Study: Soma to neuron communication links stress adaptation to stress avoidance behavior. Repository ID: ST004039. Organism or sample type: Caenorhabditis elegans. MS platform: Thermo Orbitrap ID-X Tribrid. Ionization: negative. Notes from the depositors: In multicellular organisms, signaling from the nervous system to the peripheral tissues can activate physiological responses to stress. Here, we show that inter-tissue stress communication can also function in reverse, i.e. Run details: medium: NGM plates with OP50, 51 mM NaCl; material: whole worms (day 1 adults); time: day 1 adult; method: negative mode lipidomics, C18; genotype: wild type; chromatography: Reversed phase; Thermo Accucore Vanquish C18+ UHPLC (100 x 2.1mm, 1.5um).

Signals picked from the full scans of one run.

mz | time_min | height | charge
457.280 | 16.79 | 8.3e4 | -
443.265 | 16.79 | 8.0e4 | -
507.244 | 16.79 | 8.0e4 | -
299.223 | 16.79 | 7.8e4 | -
355.139 | 16.79 | 7.0e4 | -
575.307 | 16.79 | 6.8e4 | -
443.192 | 16.79 | 6.4e4 | -
455.338 | 16.79 | 6.4e4 | -
371.244 | 16.79 | 6.3e4 | -
355.249 | 16.79 | 5.8e4 | -
397.332 | 16.79 | 5.2e4 | -
861.640 | 16.82 | 5.1e5 | 1
608.562 | 16.82 | 4.9e5 | 1
1486.156 | 16.82 | 3.8e5 | 1
1490.153 | 16.82 | 2.8e5 | 1
834.621 | 16.82 | 2.5e5 | 1
473.274 | 16.82 | 8.9e4 | -
299.259 | 16.82 | 7.1e4 | -
313.202 | 16.82 | 6.7e4 | -
683.100 | 16.82 | 5.8e4 | -
254.220 | 16.82 | 5.3e4 | -
471.296 | 16.82 | 5.2e4 | -
848.637 | 16.84 | 3.0e5 | 1
793.570 | 16.84 | 1.4e5 | 1
726.624 | 16.84 | 1.3e5 | 1
641.519 | 16.84 | 1.2e5 | -
493.229 | 16.84 | 8.9e4 | -
591.302 | 16.84 | 6.8e4 | -
416.237 | 16.84 | 6.7e4 | -
411.348 | 16.84 | 5.7e4 | -
535.312 | 16.84 | 5.5e4 | -
462.242 | 16.84 | 5.2e4 | -
441.213 | 16.84 | 5.1e4 | -
311.186 | 16.87 | 1.3e5 | -
405.213 | 16.87 | 1.3e5 | -
1484.139 | 16.87 | 1.1e5 | 1
383.280 | 16.87 | 7.4e4 | -
369.155 | 16.87 | 7.2e4 | -
547.312 | 16.87 | 6.2e4 | -
559.312 | 16.87 | 5.9e4 | -
